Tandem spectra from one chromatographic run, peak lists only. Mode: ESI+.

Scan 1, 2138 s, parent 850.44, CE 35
m/z 551.27 i 165 / m/z 605.37 i 244 / m/z 664.37 i 547 / m/z 718.40 i 419 / m/z 735.84 i 170 / m/z 762.48 i 107 / m/z 779.37 i 999 / m/z 831.24 i 116 / m/z 832.17 i 564 / m/z 833.38 i 763

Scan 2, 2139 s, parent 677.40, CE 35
m/z 375.17 i 288 / m/z 417.26 i 422 / m/z 472.17 i 282 / m/z 562.82 i 251 / m/z 641.08 i 333 / m/z 642.26 i 380 / m/z 658.37 i 494 / m/z 659.00 i 999 / m/z 659.77 i 738 / m/z 660.61 i 501

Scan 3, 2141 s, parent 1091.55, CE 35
m/z 403.37 i 297 / m/z 663.41 i 234 / m/z 857.46 i 328 / m/z 874.42 i 249 / m/z 928.40 i 322 / m/z 945.48 i 351 / m/z 976.71 i 289 / m/z 1072.54 i 621 / m/z 1073.59 i 959 / m/z 1074.67 i 999

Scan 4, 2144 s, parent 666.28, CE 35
m/z 438.14 i 292 / m/z 480.33 i 589 / m/z 551.32 i 524 / m/z 553.30 i 204 / m/z 630.02 i 268 / m/z 631.18 i 460 / m/z 637.63 i 262 / m/z 647.68 i 829 / m/z 648.48 i 999 / m/z 649.39 i 813

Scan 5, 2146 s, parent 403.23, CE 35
m/z 186.02 i 164 / m/z 218.20 i 158 / m/z 257.16 i 201 / m/z 359.07 i 81 / m/z 368.16 i 139 / m/z 383.06 i 67 / m/z 384.38 i 188 / m/z 385.12 i 532 / m/z 386.17 i 999 / m/z 387.04 i 140

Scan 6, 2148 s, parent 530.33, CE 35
m/z 232.21 i 198 / m/z 299.30 i 183 / m/z 303.24 i 263 / m/z 447.17 i 210 / m/z 486.14 i 217 / m/z 487.00 i 217 / m/z 495.25 i 182 / m/z 511.39 i 398 / m/z 512.05 i 999 / m/z 513.16 i 783

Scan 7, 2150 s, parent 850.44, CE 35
m/z 551.25 i 124 / m/z 605.37 i 265 / m/z 647.34 i 125 / m/z 664.54 i 531 / m/z 718.37 i 411 / m/z 735.88 i 171 / m/z 779.33 i 999 / m/z 831.91 i 531 / m/z 832.68 i 202 / m/z 833.42 i 664

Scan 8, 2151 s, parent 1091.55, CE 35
m/z 672.23 i 364 / m/z 840.47 i 346 / m/z 857.36 i 378 / m/z 874.62 i 290 / m/z 910.61 i 283 / m/z 928.54 i 461 / m/z 976.72 i 269 / m/z 1072.64 i 671 / m/z 1073.63 i 750 / m/z 1074.58 i 999

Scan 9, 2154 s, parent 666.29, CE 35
m/z 438.26 i 134 / m/z 480.28 i 351 / m/z 551.25 i 336 / m/z 620.05 i 168 / m/z 630.22 i 169 / m/z 631.29 i 332 / m/z 637.39 i 195 / m/z 647.42 i 401 / m/z 648.34 i 999 / m/z 649.30 i 539

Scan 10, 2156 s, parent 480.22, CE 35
m/z 228.11 i 106 / m/z 235.10 i 136 / m/z 252.09 i 591 / m/z 343.12 i 163 / m/z 347.24 i 227 / m/z 365.14 i 147 / m/z 436.12 i 94 / m/z 461.39 i 250 / m/z 462.14 i 999 / m/z 463.17 i 495

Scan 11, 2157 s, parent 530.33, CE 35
m/z 232.17 i 159 / m/z 299.17 i 179 / m/z 417.25 i 135 / m/z 486.05 i 172 / m/z 487.01 i 242 / m/z 493.96 i 170 / m/z 495.08 i 133 / m/z 510.01 i 156 / m/z 512.04 i 999 / m/z 513.16 i 615

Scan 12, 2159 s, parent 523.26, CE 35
m/z 437.25 i 80 / m/z 438.24 i 77 / m/z 462.32 i 96 / m/z 478.96 i 78 / m/z 486.91 i 75 / m/z 488.25 i 89 / m/z 489.28 i 51 / m/z 504.56 i 188 / m/z 505.17 i 517 / m/z 506.16 i 999

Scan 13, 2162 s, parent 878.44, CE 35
m/z 551.33 i 116 / m/z 761.34 i 192 / m/z 763.54 i 110 / m/z 765.38 i 513 / m/z 779.34 i 131 / m/z 833.52 i 152 / m/z 843.41 i 172 / m/z 850.46 i 577 / m/z 860.39 i 999 / m/z 861.45 i 992

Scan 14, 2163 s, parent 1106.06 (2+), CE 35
m/z 878.53 i 450 / m/z 991.52 i 468 / m/z 1087.52 i 396 / m/z 1088.60 i 999 / m/z 1089.48 i 410 / m/z 1091.57 i 651 / m/z 1333.72 i 653 / m/z 1432.77 i 440 / m/z 1547.75 i 576 / m/z 1548.71 i 479

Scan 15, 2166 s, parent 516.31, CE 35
m/z 289.12 i 192 / m/z 299.09 i 421 / m/z 325.36 i 140 / m/z 370.15 i 147 / m/z 472.10 i 142 / m/z 480.00 i 163 / m/z 488.13 i 169 / m/z 497.37 i 278 / m/z 498.12 i 999 / m/z 499.16 i 430

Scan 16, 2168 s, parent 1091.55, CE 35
m/z 516.36 i 186 / m/z 857.63 i 294 / m/z 874.40 i 313 / m/z 911.37 i 284 / m/z 927.65 i 185 / m/z 928.32 i 290 / m/z 1060.31 i 226 / m/z 1072.58 i 439 / m/z 1073.53 i 826 / m/z 1074.62 i 999

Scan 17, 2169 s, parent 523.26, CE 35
m/z 428.98 i 77 / m/z 437.37 i 78 / m/z 438.34 i 95 / m/z 462.18 i 85 / m/z 487.04 i 75 / m/z 488.10 i 67 / m/z 489.18 i 70 / m/z 504.46 i 174 / m/z 505.12 i 587 / m/z 506.18 i 999

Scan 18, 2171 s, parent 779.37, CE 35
m/z 480.24 i 294 / m/z 551.26 i 379 / m/z 647.33 i 167 / m/z 664.40 i 482 / m/z 665.84 i 164 / m/z 666.46 i 364 / m/z 744.37 i 232 / m/z 751.38 i 378 / m/z 761.39 i 797 / m/z 762.37 i 999

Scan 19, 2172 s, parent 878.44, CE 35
m/z 761.33 i 189 / m/z 763.56 i 124 / m/z 764.90 i 151 / m/z 765.56 i 461 / m/z 779.41 i 137 / m/z 833.52 i 182 / m/z 843.43 i 144 / m/z 850.41 i 622 / m/z 860.42 i 984 / m/z 861.43 i 999

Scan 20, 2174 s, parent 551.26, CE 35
m/z 252.02 i 222 / m/z 347.02 i 95 / m/z 437.20 i 84 / m/z 438.20 i 107 / m/z 506.29 i 126 / m/z 516.29 i 140 / m/z 523.22 i 320 / m/z 532.46 i 131 / m/z 533.26 i 610 / m/z 534.27 i 999

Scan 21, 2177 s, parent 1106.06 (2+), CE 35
m/z 878.48 i 547 / m/z 991.62 i 450 / m/z 1088.34 i 973 / m/z 1089.14 i 701 / m/z 1091.60 i 950 / m/z 1092.63 i 441 / m/z 1333.73 i 999 / m/z 1432.67 i 529 / m/z 1547.70 i 747 / m/z 1548.76 i 626

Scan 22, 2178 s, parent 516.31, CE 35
m/z 257.13 i 149 / m/z 289.24 i 201 / m/z 299.13 i 386 / m/z 370.02 i 235 / m/z 471.99 i 149 / m/z 472.89 i 142 / m/z 479.98 i 172 / m/z 497.44 i 419 / m/z 498.13 i 999 / m/z 499.13 i 634

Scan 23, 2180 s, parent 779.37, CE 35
m/z 480.32 i 294 / m/z 551.31 i 423 / m/z 664.39 i 454 / m/z 666.29 i 472 / m/z 734.40 i 177 / m/z 744.39 i 253 / m/z 751.43 i 395 / m/z 760.72 i 206 / m/z 761.47 i 916 / m/z 762.37 i 999

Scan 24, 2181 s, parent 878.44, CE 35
m/z 551.28 i 153 / m/z 664.46 i 132 / m/z 761.37 i 210 / m/z 765.42 i 551 / m/z 833.41 i 162 / m/z 843.50 i 143 / m/z 850.59 i 599 / m/z 859.64 i 213 / m/z 860.44 i 862 / m/z 861.41 i 999

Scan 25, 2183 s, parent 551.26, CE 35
m/z 252.07 i 254 / m/z 437.24 i 119 / m/z 438.31 i 117 / m/z 506.24 i 145 / m/z 514.97 i 91 / m/z 516.21 i 146 / m/z 523.22 i 277 / m/z 532.36 i 88 / m/z 533.20 i 686 / m/z 534.28 i 999

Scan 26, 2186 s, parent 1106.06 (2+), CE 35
m/z 878.49 i 590 / m/z 991.58 i 439 / m/z 1088.38 i 999 / m/z 1089.40 i 608 / m/z 1091.48 i 788 / m/z 1220.48 i 546 / m/z 1333.66 i 741 / m/z 1432.66 i 452 / m/z 1547.76 i 505 / m/z 1548.84 i 571

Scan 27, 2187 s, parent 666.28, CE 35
m/z 438.28 i 153 / m/z 480.16 i 380 / m/z 551.31 i 310 / m/z 630.14 i 209 / m/z 631.28 i 260 / m/z 637.46 i 149 / m/z 638.40 i 189 / m/z 647.44 i 454 / m/z 648.31 i 999 / m/z 649.39 i 408

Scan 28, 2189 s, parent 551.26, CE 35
m/z 252.15 i 203 / m/z 347.23 i 80 / m/z 437.22 i 98 / m/z 438.24 i 112 / m/z 506.31 i 125 / m/z 515.06 i 101 / m/z 516.27 i 134 / m/z 523.25 i 238 / m/z 533.13 i 659 / m/z 534.23 i 999

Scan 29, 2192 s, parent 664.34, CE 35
m/z 404.15 i 133 / m/z 517.36 i 172 / m/z 551.31 i 200 / m/z 619.48 i 177 / m/z 627.87 i 185 / m/z 629.31 i 172 / m/z 636.32 i 330 / m/z 645.50 i 285 / m/z 646.23 i 999 / m/z 647.29 i 911

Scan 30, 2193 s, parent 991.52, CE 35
m/z 761.35 i 138 / m/z 860.48 i 221 / m/z 876.78 i 236 / m/z 878.40 i 664 / m/z 946.64 i 165 / m/z 956.61 i 160 / m/z 963.52 i 503 / m/z 972.85 i 260 / m/z 973.60 i 999 / m/z 974.52 i 723

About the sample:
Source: Homo sapiens
Mass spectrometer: Thermo LTQ XL
Study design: In-gel proteomic characterization of pooled exercise-induced sweat to deepen coverage of the sweat protein content. Pooled sweat was separated on two SDS-PAGE gels with different loading (peptide-based vs protein-based), and gel slices were analysed.
Material: sweat
Treatment: exercise on treadmill
Method: gel loaded with 175ug_Peptide
Fraction: gel slice 4
Run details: chromatography: Reversed phase; Easy-Spray PepMap 50µm x 150µm, 100Å, 2µm
Study: The in-gel proteomic characterization of exercise-induced sweat - (part III)
Accession: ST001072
